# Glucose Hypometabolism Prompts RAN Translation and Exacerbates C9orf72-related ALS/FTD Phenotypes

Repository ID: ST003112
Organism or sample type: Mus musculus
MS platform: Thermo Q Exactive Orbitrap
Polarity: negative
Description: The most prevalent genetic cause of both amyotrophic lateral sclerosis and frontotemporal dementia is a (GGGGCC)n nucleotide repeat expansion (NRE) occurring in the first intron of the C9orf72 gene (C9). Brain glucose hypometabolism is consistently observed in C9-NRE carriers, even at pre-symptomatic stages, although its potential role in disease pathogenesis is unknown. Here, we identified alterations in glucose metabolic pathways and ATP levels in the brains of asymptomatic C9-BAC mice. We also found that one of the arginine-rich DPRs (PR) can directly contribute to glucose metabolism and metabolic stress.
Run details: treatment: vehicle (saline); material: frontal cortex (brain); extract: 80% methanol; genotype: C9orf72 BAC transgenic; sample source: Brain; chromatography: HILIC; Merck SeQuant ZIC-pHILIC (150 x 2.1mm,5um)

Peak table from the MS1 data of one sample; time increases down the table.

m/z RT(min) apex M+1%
337.014 8.33 2.6e4 -
280.103 8.35 1.8e5 -
151.018 8.35 9.5e4 -
129.032 8.35 7.7e4 -
128.028 8.35 6.5e4 -
177.034 8.35 3.6e4 -
113.061 8.35 3.1e4 -
125.900 8.37 8.3e4 -
406.159 8.37 8.1e4 -
147.066 8.37 4.8e4 -
326.018 8.37 3.2e4 -
149.024 8.37 3.1e4 -
108.020 8.39 1.8e5 -
344.029 8.39 8.3e4 -
322.114 8.39 7.1e4 -
198.090 8.39 3.1e4 -
126.056 8.39 3.1e4 -
159.102 8.39 3.1e4 -
223.082 8.39 3.0e4 -
240.049 8.39 2.8e4 -
291.156 8.41 3.9e4 -
271.068 8.41 3.5e4 -
391.020 8.41 3.3e4 -
384.053 8.41 3.2e4 -
361.063 8.41 3.0e4 -
150.772 8.41 2.9e4 -
383.168 8.41 2.8e4 -
138.987 8.41 2.8e4 -
141.056 8.41 2.6e4 -
256.236 8.41 2.3e4 -
319.078 8.43 3.3e5 17
257.078 8.43 1.0e5 -
151.034 8.43 8.2e4 -
156.912 8.43 7.0e4 -
131.071 8.43 4.7e4 -
83.025 8.43 4.5e4 -
315.032 8.43 4.5e4 -
158.910 8.43 4.2e4 -
281.065 8.43 3.9e4 -
311.062 8.43 3.8e4 -
124.988 8.43 2.7e4 -
151.007 8.43 2.4e4 -
325.042 8.45 2.6e5 -
151.020 8.45 1.9e5 -
128.030 8.45 1.7e5 -
176.056 8.45 7.2e4 -
151.040 8.45 6.7e4 -
156.005 8.45 6.5e4 -
304.056 8.45 5.7e4 -
286.025 8.45 5.3e4 -
171.020 8.45 3.8e4 -
238.108 8.45 2.4e4 -
210.038 8.47 3.0e5 10
279.060 8.47 1.6e5 -
216.013 8.47 1.1e5 -
151.074 8.47 9.9e4 -
128.072 8.47 9.2e4 -
321.051 8.47 7.9e4 -
292.041 8.47 7.2e4 -
119.038 8.47 6.3e4 -
150.017 8.47 4.8e4 -
143.021 8.47 4.6e4 -
128.045 8.47 3.2e4 -
379.978 8.47 2.9e4 -
141.023 8.47 2.5e4 -
179.046 8.47 2.5e4 -
189.004 8.49 1.2e5 -
343.053 8.49 7.8e4 -
88.012 8.49 2.9e4 -
253.093 8.49 2.7e4 -
232.925 8.49 2.3e4 -
213.026 8.49 2.2e4 -
89.002 8.51 3.7e5 -
307.043 8.51 3.3e5 9
347.037 8.51 2.1e5 9
129.032 8.51 6.4e4 -
166.054 8.51 5.3e4 -
121.039 8.51 5.1e4 -
89.115 8.51 4.8e4 -
196.074 8.51 2.8e4 -
412.110 8.51 2.4e4 -
165.055 8.51 2.2e4 -
235.953 8.53 2.0e5 -
313.931 8.53 3.5e4 -
289.140 8.53 3.3e4 -
139.051 8.53 3.2e4 -
218.140 8.53 2.8e4 -
132.868 8.53 2.2e4 -
127.076 8.53 2.1e4 -
131.010 8.55 9.1e4 -
256.020 8.55 7.6e4 -
302.122 8.55 6.1e4 -
213.013 8.55 3.5e4 -
329.026 8.55 2.8e4 -
183.027 8.55 2.6e4 -
125.900 8.57 7.5e4 -
372.116 8.57 7.3e4 -
256.059 8.57 5.7e4 -
89.140 8.57 4.3e4 -
250.129 8.57 3.9e4 -
338.109 8.57 3.2e4 -
133.052 8.57 3.1e4 -
168.030 8.57 2.7e4 -
89.003 8.59 2.4e5 -
140.986 8.59 2.1e5 -
303.055 8.59 1.5e5 -
174.012 8.59 1.1e5 19
103.004 8.59 2.5e4 -
158.127 8.59 2.4e4 -
206.103 8.61 2.6e5 9
89.047 8.61 2.4e5 -
220.083 8.61 2.2e5 -
280.104 8.61 2.0e5 -
175.025 8.61 2.0e5 -
347.026 8.61 1.7e5 12
308.099 8.61 1.6e5 -
263.041 8.61 1.2e5 -
294.131 8.61 1.1e5 -
252.145 8.61 9.9e4 -
291.156 8.61 9.8e4 -
209.067 8.61 7.6e4 -
198.090 8.61 7.2e4 -
284.082 8.61 7.0e4 30
364.052 8.61 6.7e4 -
310.114 8.61 6.2e4 -
251.097 8.61 5.6e4 -
224.023 8.61 4.5e4 -
100.040 8.61 3.7e4 -
180.034 8.61 3.6e4 -
202.072 8.61 3.5e4 -
132.067 8.61 3.3e4 -
250.057 8.61 3.2e4 -
204.124 8.61 2.5e4 -
163.015 8.61 2.5e4 -
394.099 8.61 2.4e4 -
225.109 8.63 1.1e5 -
266.088 8.63 5.1e4 -
253.050 8.63 3.9e4 -
238.130 8.63 3.8e4 -
169.062 8.63 3.3e4 -
149.024 8.63 3.1e4 -
269.076 8.63 3.0e4 -
200.087 8.63 2.5e4 -
125.044 8.63 2.4e4 -
408.162 8.63 2.4e4 -
100.012 8.63 2.2e4 -
179.056 8.65 3.2e5 -
343.187 8.65 1.3e5 16
228.084 8.65 8.2e4 -
361.089 8.65 5.0e4 -
269.088 8.65 4.2e4 -
118.014 8.65 2.4e4 -
143.991 8.67 8.2e4 -
272.062 8.67 5.1e4 -
379.099 8.67 4.5e4 -
195.044 8.67 4.1e4 -
401.156 8.67 2.9e4 -
367.136 8.67 2.1e4 -
354.083 8.69 6.5e4 -
346.162 8.69 3.1e4 -
123.989 8.69 2.7e4 -
141.986 8.69 2.2e4 -
253.031 8.71 3.6e5 10
89.002 8.71 2.1e5 -
187.010 8.71 1.9e5 13
209.004 8.71 3.7e4 -
272.026 8.71 2.8e4 -
255.012 8.71 2.8e4 -
251.016 8.71 2.3e4 -
142.983 8.71 2.2e4 -
202.987 8.73 3.6e5 6
256.086 8.73 8.4e4 -
188.972 8.73 8.2e4 -
329.172 8.73 4.8e4 -
82.972 8.73 3.6e4 -
129.976 8.73 3.0e4 -
195.051 8.73 2.8e4 -
405.104 8.73 2.5e4 -
299.073 8.73 2.5e4 -
262.070 8.75 1.5e5 13
248.054 8.75 8.4e4 26
265.044 8.75 6.4e4 -
172.994 8.75 5.1e4 -
284.991 8.75 2.9e4 -
276.054 8.75 2.2e4 -
464.240 8.75 2.1e4 -
163.025 8.77 3.2e5 -
313.931 8.77 1.3e5 -
383.122 8.77 8.0e4 25
225.062 8.77 7.5e4 -
80.975 8.77 7.2e4 -
236.953 8.77 5.5e4 -
237.950 8.77 4.3e4 -
157.012 8.77 3.1e4 -
231.023 8.77 2.8e4 -
142.975 8.79 6.8e4 -
372.094 8.79 5.0e4 -
199.072 8.79 4.5e4 -
326.110 8.79 4.0e4 -
360.130 8.79 3.9e4 -
